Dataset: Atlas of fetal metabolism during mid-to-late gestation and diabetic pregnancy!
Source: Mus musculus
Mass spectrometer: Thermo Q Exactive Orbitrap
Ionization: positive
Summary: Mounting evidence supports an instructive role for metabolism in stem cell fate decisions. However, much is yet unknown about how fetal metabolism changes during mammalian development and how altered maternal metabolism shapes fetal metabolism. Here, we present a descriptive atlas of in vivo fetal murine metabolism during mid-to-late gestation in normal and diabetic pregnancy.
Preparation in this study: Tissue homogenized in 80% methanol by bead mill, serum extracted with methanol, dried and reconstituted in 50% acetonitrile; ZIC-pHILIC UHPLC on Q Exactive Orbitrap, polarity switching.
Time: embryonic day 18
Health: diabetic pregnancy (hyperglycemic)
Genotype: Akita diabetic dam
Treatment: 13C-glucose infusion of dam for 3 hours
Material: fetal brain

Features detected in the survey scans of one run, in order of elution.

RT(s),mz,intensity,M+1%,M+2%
143,190.0497,9.0e4,-,-
143,155.0813,5.3e4,-,-
143,277.1181,5.0e4,-,-
143,259.1647,3.6e4,-,-
143,169.0970,3.6e4,-,-
143,296.0982,2.6e4,-,-
143,218.1749,2.4e4,-,-
146,160.0967,1.5e5,-,-
146,212.0140,9.5e4,-,-
146,313.1751,6.1e4,-,-
146,213.0942,5.6e4,-,-
146,141.1021,3.9e4,-,-
146,223.1173,3.3e4,-,-
149,127.0503,1.2e5,-,-
149,243.0971,9.9e4,-,-
149,247.1731,9.1e4,-,-
149,332.3306,8.9e4,30,-
149,282.4000,8.2e4,-,-
149,150.0582,7.9e4,-,-
149,476.1668,6.8e4,-,-
149,212.1741,5.5e4,-,-
149,247.1071,3.2e4,-,-
149,198.1124,2.3e4,-,-
152,212.1270,1.1e5,-,-
152,404.3263,7.6e4,-,-
152,154.0974,6.1e4,-,-
152,102.0553,3.9e4,-,-
152,161.0920,3.6e4,-,-
152,265.0791,3.5e4,-,-
152,124.0969,2.9e4,-,-
152,216.0664,1.7e4,-,-
152,344.1813,1.7e4,-,-
155,144.9821,1.9e5,-,-
155,146.9802,8.1e4,-,-
155,154.0497,5.9e4,-,-
155,124.0525,5.4e4,-,-
155,179.0475,3.2e4,-,-
159,304.2993,2.2e5,22,-
159,176.0375,2.1e5,14,-
159,123.0911,8.0e4,-,-
159,212.0653,3.1e4,-,-
159,183.1015,2.2e4,-,-
159,177.0657,2.2e4,-,-
159,123.0368,2.0e4,-,-
162,123.0404,9.5e4,-,-
162,244.1540,6.8e4,-,-
162,123.0716,6.0e4,-,-
162,123.0203,5.5e4,-,-
162,233.1496,2.7e4,-,-
162,434.3343,1.6e4,-,-
162,107.0706,1.3e4,-,-
162,190.0709,1.3e4,-,-
165,234.1333,1.1e5,12,-
165,123.0926,4.8e4,-,-
165,380.0862,3.7e4,-,-
165,89.1078,1.9e4,-,-
165,225.1093,1.7e4,-,-
165,153.0447,1.7e4,-,-
165,280.1625,1.1e4,-,-
168,116.0708,1.3e5,-,-
168,309.3257,1.1e5,-,-
168,147.0763,5.4e4,-,-
168,209.0687,4.5e4,-,-
168,445.1642,4.4e4,-,-
168,266.1383,3.4e4,-,-
168,170.0923,3.1e4,-,-
168,145.0971,2.4e4,-,-
168,140.0817,1.6e4,-,-
168,210.0794,1.5e4,-,-
168,269.1492,1.4e4,-,-
168,148.0606,1.2e4,-,-
168,231.1338,1.2e4,-,-
168,312.1913,1.2e4,-,-
171,212.0108,8.5e4,-,-
171,162.1487,5.6e4,-,-
171,142.0862,5.3e4,-,-
171,115.0504,4.0e4,-,-
171,262.0237,3.8e4,-,-
171,252.1088,3.0e4,-,-
171,233.0919,2.9e4,-,-
171,269.1603,2.4e4,-,-
171,261.1440,1.7e4,-,-
171,252.0483,1.7e4,-,-
171,145.9804,1.4e4,-,-
171,167.0736,1.3e4,-,-
175,315.1578,2.5e5,12,-
175,212.0908,1.4e5,-,-
175,212.0866,7.9e4,-,-
175,164.0668,4.8e4,-,-
175,128.9535,1.8e4,-,-
175,251.0541,1.7e4,-,-
175,187.0963,1.4e4,-,-
175,171.0882,1.3e4,-,-
178,271.0742,5.9e4,-,-
178,189.1233,5.5e4,-,-
178,310.3291,2.3e4,-,-
178,212.1146,1.9e4,-,-
178,232.0612,1.8e4,-,-
178,308.0841,1.7e4,-,-
178,109.0321,1.7e4,-,-
178,173.0807,1.6e4,-,-
178,118.1228,1.5e4,-,-
181,168.0654,9.7e4,-,-
181,297.1441,5.1e4,-,-
181,148.1331,4.4e4,-,-
181,204.0325,3.6e4,-,-
181,275.0906,1.3e4,-,-
181,273.0453,1.2e4,-,-
184,286.1028,1.1e5,-,-
184,281.2947,8.4e4,19,-
184,122.0813,4.8e4,-,-
184,462.1508,3.6e4,-,-
184,113.0712,2.7e4,-,-
184,236.1675,2.6e4,-,-
184,377.1448,2.3e4,-,-
184,168.1018,2.2e4,-,-
184,117.0548,1.7e4,-,-
184,251.0635,1.6e4,-,-
184,396.9156,1.3e4,-,-
187,312.1297,1.4e5,10,-
187,240.1017,5.5e4,22,-
187,164.0374,4.9e4,-,-
187,219.1337,4.6e4,-,-
187,154.0608,3.9e4,-,-
187,229.0817,3.3e4,-,-
187,170.0811,3.0e4,-,-
187,305.0851,2.6e4,-,-
187,212.1107,1.9e4,-,-
187,150.0549,1.8e4,-,-
187,232.2486,1.8e4,-,-
187,386.1660,1.7e4,-,-
187,232.1421,1.6e4,-,-
187,262.1432,1.4e4,-,-
187,160.0604,1.2e4,-,-
187,248.1125,1.1e4,-,-
191,206.0810,2.5e5,11,-
191,151.0613,2.1e5,-,-
191,254.1018,6.8e4,-,-
191,223.1075,5.5e4,-,-
191,219.0184,1.5e4,-,-
191,241.0929,1.3e4,-,-
191,171.1000,1.2e4,-,-
191,270.1808,1.1e4,-,-
194,169.0607,9.9e4,-,-
194,206.0480,4.4e4,-,-
194,260.1601,2.8e4,-,-
194,212.0741,2.1e4,-,-
194,90.0554,2.0e4,-,-
194,219.0798,1.5e4,-,-
194,405.1987,1.4e4,-,-
197,150.1124,1.5e5,-,-
197,224.0913,7.0e4,-,-
197,178.0531,5.5e4,-,-
197,329.0044,2.7e4,-,-
197,143.0814,2.2e4,-,-
197,180.0872,1.7e4,-,-
197,232.1938,1.5e4,-,-
197,225.1345,1.3e4,-,-
200,113.0348,7.0e4,-,-
200,261.1205,4.3e4,-,-
200,220.0965,2.8e4,-,-
200,180.0444,1.5e4,-,-
200,273.1441,1.5e4,-,-
200,242.0597,1.4e4,-,-
200,225.1228,1.3e4,-,-
200,325.0944,1.1e4,-,-
200,185.1171,1.1e4,-,-
204,220.1090,1.5e5,-,-
204,220.0789,1.1e5,-,-
204,217.1182,8.3e4,12,-
204,479.1914,3.9e4,-,-
204,257.1125,3.8e4,-,-
204,220.1428,3.6e4,-,-
204,188.0917,3.2e4,-,-
204,74.0607,2.3e4,-,-
204,151.1117,1.7e4,-,-
204,156.9983,1.7e4,-,-
204,237.1232,1.5e4,-,-
204,225.0900,1.3e4,-,-
204,185.1001,1.2e4,-,-
204,83.0489,1.2e4,-,-
204,187.1077,1.2e4,-,-
204,115.0756,1.1e4,-,-
204,264.1589,1.0e4,-,-
207,220.1545,1.9e5,10,-
207,220.2050,1.6e5,-,-
207,258.0734,1.5e5,10,8
207,276.1801,1.4e5,15,-
207,246.1140,1.2e5,-,-
207,453.1869,9.6e4,18,-
207,220.0739,6.2e4,-,-
207,228.2684,4.9e4,-,-
207,390.2228,4.8e4,-,-
207,264.0815,3.7e4,-,-
207,237.1958,3.0e4,-,-
207,212.1180,2.3e4,-,-
207,365.2063,2.0e4,-,-
207,212.0783,1.9e4,-,-
207,480.2308,1.7e4,-,-
207,274.1646,1.7e4,-,-
